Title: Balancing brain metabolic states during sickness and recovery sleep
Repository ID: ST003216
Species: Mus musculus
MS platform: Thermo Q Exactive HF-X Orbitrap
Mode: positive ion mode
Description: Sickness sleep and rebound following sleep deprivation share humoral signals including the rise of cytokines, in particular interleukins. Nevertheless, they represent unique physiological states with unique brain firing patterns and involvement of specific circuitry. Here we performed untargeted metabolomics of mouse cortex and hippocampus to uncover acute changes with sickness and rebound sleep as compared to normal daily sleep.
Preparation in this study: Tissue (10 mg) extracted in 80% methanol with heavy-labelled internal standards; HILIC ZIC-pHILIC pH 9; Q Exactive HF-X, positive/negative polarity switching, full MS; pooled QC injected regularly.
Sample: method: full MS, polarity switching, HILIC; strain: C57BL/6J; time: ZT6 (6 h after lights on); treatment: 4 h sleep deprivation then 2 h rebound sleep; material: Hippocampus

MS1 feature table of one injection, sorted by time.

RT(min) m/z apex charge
5.14 112.0869 8.7e5 -
5.14 110.0712 7.8e5 -
5.14 122.0712 6.5e5 -
5.14 140.0817 5.7e5 -
5.14 97.0760 5.4e5 -
5.14 128.0819 2.8e5 -
5.16 176.1187 4.3e5 -
5.16 370.3675 2.7e5 -
5.17 312.1515 4.0e6 -
5.17 302.1244 3.9e6 1
5.17 118.0651 1.0e6 -
5.17 138.0428 8.1e5 -
5.17 152.1076 6.8e5 -
5.17 144.0808 6.2e5 -
5.17 139.0978 4.9e5 -
5.17 197.0781 3.4e5 -
5.17 217.1399 2.7e5 -
5.21 103.0542 3.1e6 1
5.21 158.0899 4.7e5 -
5.23 111.0810 3.5e6 -
5.23 176.1088 8.7e5 -
5.23 149.0597 7.0e5 -
5.23 175.1163 6.9e5 -
5.23 166.1034 4.7e5 -
5.23 129.1018 2.9e5 -
5.25 176.1332 5.9e5 -
5.25 107.0491 5.9e5 -
5.25 176.0950 5.9e5 -
5.27 85.0760 6.1e6 -
5.27 83.0603 3.2e6 -
5.27 128.1013 2.5e6 1
5.27 98.0712 1.9e6 -
5.27 103.0866 1.6e6 -
5.27 99.0552 1.2e6 -
5.27 112.0869 1.1e6 -
5.27 110.0713 9.6e5 -
5.27 176.1170 7.8e5 -
5.27 84.0556 7.2e5 -
5.27 176.1318 6.5e5 -
5.27 140.0793 6.5e5 -
5.27 140.0817 6.5e5 -
5.27 131.0491 5.9e5 -
5.27 97.0760 5.6e5 -
5.27 166.0685 4.6e5 -
5.27 136.0870 4.1e5 -
5.27 101.0345 4.0e5 -
5.27 87.0553 4.0e5 -
5.27 301.1390 4.0e5 -
5.27 178.1177 3.8e5 -
5.27 198.0872 3.7e5 -
5.27 120.0825 3.3e5 -
5.27 163.0979 3.1e5 -
5.29 125.0709 4.9e6 -
5.29 176.1099 5.5e5 -
5.29 212.0888 4.7e5 -
5.29 166.1045 3.1e5 -
5.29 387.2007 3.1e5 -
5.31 219.0974 3.0e6 -
5.31 126.0774 4.3e5 -
5.31 166.0905 4.1e5 -
5.31 414.2446 3.4e5 -
5.34 204.1230 5.6e6 -
5.34 194.0845 5.6e6 -
5.34 193.1334 5.4e5 -
5.36 135.1015 3.0e6 -
5.36 663.4527 3.4e5 -
5.36 489.3973 3.3e5 -
5.36 184.0604 2.8e5 -
5.42 122.0811 1.5e6 -
5.42 144.1019 1.2e6 -
5.42 237.0967 1.0e6 -
5.42 212.0895 5.9e5 -
5.42 254.1231 4.7e5 -
5.42 76.0757 3.1e5 -
5.42 169.0843 3.0e5 -
5.44 219.0862 1.8e6 1
5.44 383.3149 2.7e5 -
5.46 135.1015 3.2e6 -
5.48 125.0709 5.6e6 -
5.48 112.0869 3.2e6 -
5.48 140.0818 3.1e6 -
5.48 101.0709 3.0e6 -
5.48 110.0713 2.8e6 -
5.48 122.0713 2.4e6 -
5.48 97.0760 2.4e6 -
5.48 83.0603 2.0e6 -
5.48 136.0869 1.5e6 -
5.48 151.0973 1.4e6 -
5.48 113.0709 1.3e6 -
5.48 126.0662 1.3e6 -
5.48 154.0974 1.3e6 -
5.48 152.0818 1.1e6 -
5.48 125.0822 1.1e6 -
5.48 99.0553 1.1e6 -
5.48 138.0662 1.0e6 -
5.48 163.0978 1.0e6 -
5.48 117.0658 8.6e5 -
5.48 95.0604 8.4e5 -
5.48 167.0927 8.4e5 -
5.48 87.0553 7.1e5 -
5.48 129.0658 6.8e5 -
5.48 111.0553 6.7e5 -
5.48 209.1033 6.3e5 -
5.48 127.0866 5.8e5 -
5.48 150.0662 5.6e5 -
5.48 139.0978 5.4e5 -
5.48 109.0760 5.3e5 -
5.48 184.1080 4.5e5 -
5.48 85.0760 4.5e5 -
5.48 100.0505 4.4e5 -
5.48 141.0658 4.4e5 -
5.48 145.0972 4.3e5 -
5.48 126.1025 4.3e5 -
5.48 131.0815 4.3e5 -
5.48 171.0764 4.2e5 -
5.48 103.0866 4.2e5 -
5.48 143.0815 4.0e5 -
5.48 180.0878 4.0e5 -
5.48 232.1190 3.8e5 -
5.48 127.0502 3.1e5 -
5.48 151.0614 2.7e5 -
5.49 166.0726 3.0e5 -
5.51 137.0808 3.3e6 -
5.51 123.0665 2.1e6 -
5.51 84.0556 1.6e6 -
5.51 165.0771 1.1e6 -
5.51 123.0552 7.5e5 -
5.51 176.0930 6.6e5 -
5.51 154.1073 6.5e5 -
5.51 119.0702 6.3e5 -
5.51 164.0931 5.8e5 -
5.51 206.1034 5.6e5 -
5.51 188.0931 5.5e5 -
5.51 202.1087 5.2e5 -
5.51 218.1035 4.2e5 -
5.51 148.0869 4.2e5 -
5.51 229.1195 3.9e5 -
5.51 150.0775 3.9e5 -
5.51 174.0774 3.8e5 -
5.51 215.1037 3.7e5 -
5.51 83.0491 3.3e5 -
5.51 245.1143 3.2e5 -
5.51 187.0978 2.8e5 -
5.53 292.1499 3.7e5 -
5.59 98.0713 5.3e6 -
5.59 268.1037 3.3e6 1
5.59 112.0869 2.7e6 -
5.59 73.0760 1.5e6 -
5.59 151.0979 8.8e5 -
5.59 102.0662 6.9e5 -
5.59 156.0768 5.7e5 -
5.59 89.0709 4.8e5 -
5.59 130.0975 3.2e5 -
5.63 130.0499 4.4e6 1
5.65 177.0545 9.6e5 -
5.65 280.1387 5.4e5 -
5.68 239.1388 5.2e6 1
5.68 135.1015 3.3e6 -
5.68 241.1544 2.6e6 -
5.68 122.0811 1.9e6 -
5.68 85.0760 1.5e6 -
5.68 228.0977 5.9e5 -
5.70 172.0603 6.1e5 -
5.72 112.0505 2.4e6 1
5.74 194.0482 3.4e5 -
5.74 184.0638 3.0e5 -
5.76 119.0854 3.1e5 -
5.76 383.2170 2.9e5 -
5.78 98.0712 2.0e6 -
5.78 112.0869 9.7e5 -
5.78 110.0712 9.4e5 -
5.78 122.0712 5.3e5 -
5.78 97.0760 4.5e5 -
5.78 137.0821 2.9e5 -
5.78 262.1161 2.9e5 -
5.80 148.0604 1.0e6 -
5.80 212.0887 6.2e5 -
5.82 79.0212 5.3e5 -
5.84 262.1646 3.4e6 1
5.85 298.0965 3.1e5 -
5.87 162.0760 4.0e6 -
5.87 85.0760 2.6e6 -
5.87 103.0865 9.6e5 -
5.87 140.0817 8.0e5 -
5.87 110.0712 7.7e5 -
5.87 113.0708 7.3e5 -
5.87 126.0661 6.1e5 -
5.87 714.4677 4.1e5 -
5.89 85.0284 1.9e6 -
5.91 125.0709 4.2e6 -
5.91 322.1062 7.1e5 -
5.91 132.0981 3.8e5 -
5.91 118.0831 3.6e5 -
5.91 161.0960 3.0e5 -
5.93 215.0942 3.4e5 -
5.93 127.0752 3.3e5 -
5.95 204.1171 1.6e6 -
5.95 118.0965 6.5e5 -
5.95 133.0988 3.8e5 -
5.95 169.1222 3.5e5 -
5.95 205.0816 2.9e5 -
5.95 228.1229 2.7e5 -
5.97 85.0283 2.7e6 1
5.97 146.9803 6.2e5 -
5.97 538.1615 2.9e5 -
5.99 133.1052 6.1e6 1
5.99 138.1157 2.7e6 -
5.99 204.1173 1.8e6 -
5.99 204.0986 1.5e6 -
5.99 132.1139 6.5e5 -
5.99 210.0793 4.2e5 -
5.99 73.0647 3.8e5 -
5.99 204.1105 3.0e5 -
6.00 204.1302 9.0e5 -
6.00 132.0893 7.2e5 -
6.00 343.1891 5.2e5 -
6.00 173.1284 3.5e5 -
6.00 201.0869 3.3e5 -
6.00 180.1455 3.2e5 -
6.00 134.0447 2.7e5 -
6.02 204.1161 6.5e5 -
6.02 329.0046 6.3e5 -
6.02 204.1131 5.3e5 -
6.02 242.1577 4.0e5 -
6.02 139.1064 3.6e5 -
6.02 204.1403 2.8e5 -
6.04 84.0443 1.9e6 1
6.04 212.0892 9.0e5 -
6.04 212.1183 5.6e5 -
6.04 134.1060 4.2e5 -
6.04 370.2331 3.7e5 1
6.06 157.0607 3.8e6 -
6.06 85.0284 3.8e6 -
6.06 190.1072 3.1e6 -
6.06 116.0705 1.9e6 -
6.06 145.0495 1.8e6 -
6.06 205.1206 9.4e5 -
6.06 144.1018 9.4e5 -
6.06 313.1753 5.4e5 -
6.10 204.1184 1.5e6 -
6.10 204.1453 9.7e5 1
6.10 104.1069 7.1e5 -
6.10 319.1148 4.2e5 -
6.10 204.1070 3.8e5 -
6.12 332.1463 5.5e5 -
6.12 304.2478 3.4e5 -
6.14 223.0340 4.8e5 -
6.14 239.1058 3.1e5 -
6.16 201.0521 3.4e6 1
6.16 144.1382 4.2e5 -
6.16 304.1150 2.8e5 -
6.17 144.9821 1.5e6 -
6.17 130.0862 9.6e5 -
6.19 218.1103 3.3e5 -
6.21 276.1954 6.3e5 -
6.23 190.1072 3.2e6 -
6.23 280.1619 3.3e5 -
6.25 125.0709 4.0e6 -
6.25 139.0501 1.6e6 -
6.25 212.1007 9.7e5 -
6.25 186.1124 3.6e5 -
6.27 212.0896 1.2e6 -
6.27 270.0850 5.8e5 -
6.27 211.1368 3.1e5 -
6.29 137.0429 1.3e6 -
6.29 137.0324 1.1e6 -
6.29 241.1197 4.7e5 -
6.29 350.2062 3.8e5 -
6.29 343.1891 3.8e5 -
6.29 249.1846 3.6e5 -
6.29 481.2318 3.6e5 -
6.29 138.0544 3.4e5 -
6.29 67.2713 3.1e5 -
6.31 537.1680 2.5e6 1
6.31 407.1992 2.1e6 -
6.31 400.1820 1.5e6 1
6.31 559.1499 5.9e5 -
6.31 104.1069 4.9e5 -
6.31 480.1750 4.7e5 -
6.31 67.2707 3.9e5 -
6.32 135.1015 3.3e6 -
6.32 372.1508 2.5e6 1
6.34 214.0906 5.7e6 -
6.34 210.1335 2.5e6 -
6.34 138.0428 2.2e6 -
6.34 291.0695 1.5e6 1
6.34 307.0434 8.1e5 -
6.34 110.0348 3.8e5 -
6.34 74.0866 3.4e5 -
6.34 119.0352 2.8e5 -
6.34 174.1487 2.7e5 -
6.34 141.1232 2.7e5 -
6.36 133.0316 1.6e6 -
6.36 175.0712 1.2e6 -
6.36 91.1068 5.4e5 -
6.36 339.1635 5.2e5 -
6.36 213.1231 2.8e5 -
6.38 199.0633 3.4e5 -
6.42 173.0920 5.5e5 -
6.42 352.1232 3.5e5 -
6.42 418.1382 3.0e5 -
6.42 194.0481 2.8e5 -
6.46 109.0632 3.3e6 -
6.46 392.1478 1.9e6 1
6.46 424.1521 4.3e5 -
6.46 350.1026 3.3e5 -
6.46 268.1037 2.7e5 -
6.47 146.9802 6.1e5 -
6.47 150.0615 4.3e5 -
6.47 356.1164 3.1e5 -
6.49 248.1489 3.0e6 1
6.49 102.0549 6.6e5 -
6.49 156.0557 6.3e5 -
6.49 155.0103 4.2e5 -
6.51 151.0616 4.0e6 1
6.51 152.0540 3.1e6 1
6.51 155.0750 1.7e6 1
6.51 150.0619 5.6e5 -
6.51 150.0727 5.3e5 -
6.51 150.0430 5.0e5 -
6.53 214.0906 5.6e6 -
6.53 155.0687 4.7e6 1
6.53 109.0633 4.3e6 -
6.53 104.0528 2.6e6 1
6.53 222.1251 6.6e5 -
6.53 150.0440 5.0e5 -
6.53 140.0442 4.8e5 -
6.53 157.1222 4.0e5 -
6.55 190.1073 3.9e6 -
6.55 107.0653 9.2e5 -
6.55 367.1593 4.5e5 -
6.55 158.0447 4.5e5 -
6.55 361.1454 3.3e5 -
6.57 91.0397 3.6e5 -
6.57 156.0770 3.5e5 -
6.57 194.1021 3.1e5 -
6.59 109.0633 3.9e6 -
6.59 122.0811 2.2e6 1
6.59 156.0758 7.4e5 1
6.61 140.1433 3.5e6 -
6.61 156.0569 6.8e5 -
6.63 124.0869 6.0e6 -
6.68 224.1127 4.5e6 1
6.68 246.1301 3.8e6 1
6.68 125.0710 2.9e6 -
6.68 261.1441 6.0e5 -
6.70 140.1433 5.2e6 1
6.72 491.2527 2.8e6 1
6.72 122.0811 2.3e6 -
6.72 203.1026 3.5e5 -
6.74 205.0971 6.1e6 -
6.74 246.6319 9.5e5 -
6.76 124.0968 1.8e6 1
6.78 112.0504 6.1e6 -
6.78 218.1133 2.7e5 -
6.80 212.0988 2.0e6 -
6.80 245.1605 1.1e6 1
6.80 212.1018 7.7e5 -
6.81 144.0807 7.6e5 1
6.81 212.0693 7.1e5 -
6.81 416.1843 4.6e5 -
6.83 146.0600 1.4e6 1
6.83 159.0916 7.9e5 -
6.83 168.0688 5.4e5 -
6.83 409.1864 3.0e5 -
6.83 130.0651 2.7e5 -
6.85 204.0866 3.8e6 -
6.85 190.1072 3.1e6 -
6.85 487.1775 1.0e6 1
6.85 455.1798 1.0e6 1
6.85 118.0650 8.7e5 -
6.85 227.0787 4.8e5 -
6.85 170.0600 3.0e5 -
6.87 126.0548 8.5e5 -
6.87 132.0807 5.3e5 -
6.87 225.1311 2.9e5 -
6.91 212.0892 1.1e6 -
6.91 212.0891 1.1e6 -
6.91 282.0828 4.8e5 -
6.91 212.1176 3.2e5 -
6.93 186.0760 1.7e6 1
6.93 711.0688 8.1e5 1
6.93 126.0548 7.7e5 -
6.93 205.0899 3.2e5 -
6.95 183.0433 1.1e6 -
6.95 144.0655 5.8e5 -
6.95 125.0362 5.7e5 -
6.95 179.0451 2.8e5 -
6.96 245.0765 2.6e6 1
6.96 222.0970 1.2e6 -
6.96 713.0657 1.0e6 1
6.96 210.0609 1.0e6 -
6.96 209.0556 9.1e5 -
6.96 155.0450 4.3e5 -
6.96 208.0450 3.6e5 -
6.96 217.1544 3.3e5 -
6.98 313.9827 8.1e5 1
6.98 77.0911 6.5e5 -
6.98 204.0530 4.6e5 -
6.98 709.0716 4.0e5 -
